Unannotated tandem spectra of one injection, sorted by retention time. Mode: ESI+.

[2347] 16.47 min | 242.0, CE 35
strong (>30%): 200.9

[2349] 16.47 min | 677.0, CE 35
strong (>30%): 272.8
medium (5-30%): 659.2

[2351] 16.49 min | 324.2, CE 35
strong (>30%): 268.2

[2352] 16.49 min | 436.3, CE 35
strong (>30%): 391.2
medium (5-30%): 411.2
weak (<5%): 392.2 395.1

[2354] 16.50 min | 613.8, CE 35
strong (>30%): 269.3 531.0 590.8

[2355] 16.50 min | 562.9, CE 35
strong (>30%): 520.3
medium (5-30%): 502.7

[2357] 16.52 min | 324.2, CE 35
strong (>30%): 268.2

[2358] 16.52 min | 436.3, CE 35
strong (>30%): 391.1
weak (<5%): 259.3 412.7

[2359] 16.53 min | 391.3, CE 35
strong (>30%): 167.0 279.6 375.5

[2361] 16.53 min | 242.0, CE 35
strong (>30%): 200.8
medium (5-30%): 127.8 199.8 210.0 223.9

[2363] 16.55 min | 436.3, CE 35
strong (>30%): 391.1
medium (5-30%): 418.4
weak (<5%): 279.1

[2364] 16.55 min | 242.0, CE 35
strong (>30%): 200.8

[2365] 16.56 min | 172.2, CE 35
strong (>30%): 130.8
medium (5-30%): 88.9 142.0 154.0

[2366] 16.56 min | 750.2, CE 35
strong (>30%): 310.3 688.2 735.0
medium (5-30%): 566.5

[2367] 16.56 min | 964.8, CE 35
strong (>30%): 943.1

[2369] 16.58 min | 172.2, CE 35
strong (>30%): 130.8
medium (5-30%): 89.1 111.9 129.9 154.1 163.0

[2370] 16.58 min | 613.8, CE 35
strong (>30%): 513.0

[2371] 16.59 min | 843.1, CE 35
strong (>30%): 226.9 407.6 448.7

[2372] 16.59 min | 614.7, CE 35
strong (>30%): 198.3 398.5 482.5 573.8
medium (5-30%): 517.1 595.8

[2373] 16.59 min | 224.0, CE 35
strong (>30%): 183.0
medium (5-30%): 160.9 201.0 207.1 210.1
weak (<5%): 167.3

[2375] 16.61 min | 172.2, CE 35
strong (>30%): 130.9
medium (5-30%): 112.9 144.2 153.9 155.2 160.6

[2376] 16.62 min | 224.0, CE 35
strong (>30%): 182.9
medium (5-30%): 137.0 178.1 207.1 208.3

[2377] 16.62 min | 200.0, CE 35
strong (>30%): 158.9
medium (5-30%): 83.1 83.9 119.1 122.2 165.2 182.1

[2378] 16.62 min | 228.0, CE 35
strong (>30%): 187.0
medium (5-30%): 64.5 182.2

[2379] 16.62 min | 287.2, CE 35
strong (>30%): 123.2 155.1 161.1 223.2 225.1 227.0 245.0 245.9 247.1 269.3 270.2
medium (5-30%): 96.6 131.6 176.9

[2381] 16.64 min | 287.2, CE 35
strong (>30%): 98.8 135.1 159.2 199.1 245.0
medium (5-30%): 260.0 270.2

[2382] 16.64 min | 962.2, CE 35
strong (>30%): 466.0 627.6 907.3

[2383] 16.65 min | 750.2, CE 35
strong (>30%): 322.4

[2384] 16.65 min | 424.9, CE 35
strong (>30%): 250.1 407.1

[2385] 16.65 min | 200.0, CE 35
strong (>30%): 158.9
medium (5-30%): 140.3 157.8 181.9 182.9
weak (<5%): 111.9

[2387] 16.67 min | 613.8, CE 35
strong (>30%): 237.8
medium (5-30%): 412.1

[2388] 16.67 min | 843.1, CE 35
strong (>30%): 256.0 553.5

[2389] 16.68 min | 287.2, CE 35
strong (>30%): 230.1 230.8 245.9 246.9
medium (5-30%): 170.4 225.1 269.4

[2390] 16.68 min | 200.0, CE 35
strong (>30%): 158.9
medium (5-30%): 63.3 115.1 124.1 172.0

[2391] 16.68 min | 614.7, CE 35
strong (>30%): 388.6 555.9 597.7

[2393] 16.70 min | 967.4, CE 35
strong (>30%): 534.5

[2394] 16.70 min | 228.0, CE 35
strong (>30%): 186.9
medium (5-30%): 209.1

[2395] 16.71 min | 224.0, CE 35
strong (>30%): 177.8 182.9 206.9
medium (5-30%): 182.0 201.0 216.7

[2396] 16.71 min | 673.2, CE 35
strong (>30%): 626.9 634.9

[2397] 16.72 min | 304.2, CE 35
strong (>30%): 263.0 287.1
medium (5-30%): 128.6 285.9

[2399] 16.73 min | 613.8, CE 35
strong (>30%): 473.1 480.7

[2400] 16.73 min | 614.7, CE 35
strong (>30%): 323.0 328.3 592.8

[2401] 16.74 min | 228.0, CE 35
strong (>30%): 186.9
medium (5-30%): 107.0 112.9 115.1 166.1 191.7 206.9 209.2

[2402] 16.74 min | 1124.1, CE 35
strong (>30%): 778.0 1064.4

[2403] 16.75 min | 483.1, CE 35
strong (>30%): 219.2 308.4 442.8

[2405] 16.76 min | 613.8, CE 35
strong (>30%): 362.5 415.0 546.8
medium (5-30%): 483.9 494.5

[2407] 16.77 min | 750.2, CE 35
strong (>30%): 639.8

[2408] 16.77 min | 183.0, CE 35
strong (>30%): 141.8

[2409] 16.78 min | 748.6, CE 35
strong (>30%): 452.2 668.7
medium (5-30%): 511.8

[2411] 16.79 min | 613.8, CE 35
strong (>30%): 293.8 567.3

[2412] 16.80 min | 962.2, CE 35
strong (>30%): 351.1 380.5 932.6

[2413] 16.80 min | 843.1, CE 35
strong (>30%): 519.3 807.2 824.8

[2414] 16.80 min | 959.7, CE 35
strong (>30%): 309.6 936.5

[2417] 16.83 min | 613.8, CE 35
strong (>30%): 525.6 596.0
medium (5-30%): 526.4

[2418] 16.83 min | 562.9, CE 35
strong (>30%): 534.8

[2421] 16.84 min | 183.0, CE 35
strong (>30%): 141.9

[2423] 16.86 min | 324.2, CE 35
strong (>30%): 268.1

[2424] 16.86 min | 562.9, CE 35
strong (>30%): 302.1 504.0 522.2
medium (5-30%): 310.9 482.8

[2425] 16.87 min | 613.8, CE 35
strong (>30%): 375.4 410.2

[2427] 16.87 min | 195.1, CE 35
strong (>30%): 138.0 177.1
medium (5-30%): 109.6 133.0 149.0 153.9 162.8 167.0

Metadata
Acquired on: LTQ-FT (Thermo Fisher Scientific)
This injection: blank injection
Data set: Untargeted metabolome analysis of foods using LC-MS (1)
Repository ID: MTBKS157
